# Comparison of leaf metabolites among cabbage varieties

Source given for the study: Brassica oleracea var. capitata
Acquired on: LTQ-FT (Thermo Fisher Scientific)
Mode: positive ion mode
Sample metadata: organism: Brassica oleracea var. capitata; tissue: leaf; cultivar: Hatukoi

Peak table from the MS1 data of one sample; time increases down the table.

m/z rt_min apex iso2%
1315.734 54.32 8.0e3 -
308.000 54.34 3.2e4 -
496.421 54.34 1.5e4 -
223.512 54.34 1.0e4 -
873.581 54.37 2.0e4 -
271.188 54.37 9.3e3 -
266.232 54.40 1.2e4 -
871.552 54.40 9.8e3 -
844.644 54.40 9.5e3 -
282.279 54.43 5.2e4 -
382.029 54.43 2.5e4 -
843.675 54.43 1.8e4 -
926.585 54.43 1.8e4 -
1134.747 54.43 9.9e3 -
1124.797 54.43 8.7e3 -
381.035 54.46 3.2e4 -
628.500 54.46 1.1e4 -
999.292 54.46 8.0e3 -
845.692 54.48 2.4e4 -
309.997 54.51 2.4e4 -
683.465 54.51 1.2e4 -
381.035 54.57 3.3e4 -
235.166 54.57 1.0e4 -
376.051 54.57 8.1e3 -
610.296 54.62 8.5e3 -
717.526 54.62 8.2e3 -
842.672 54.65 2.1e4 -
539.623 54.65 1.3e4 -
1060.512 54.65 1.1e4 -
1101.610 54.65 8.9e3 -
705.526 54.68 1.2e4 -
1124.721 54.71 3.8e4 -
844.688 54.71 3.0e4 -
886.556 54.71 9.8e3 -
1140.622 54.71 8.1e3 -
309.997 54.73 2.7e4 -
1146.755 54.73 9.7e3 -
733.478 54.73 9.0e3 -
382.029 54.76 2.6e4 -
376.021 54.76 1.5e4 -
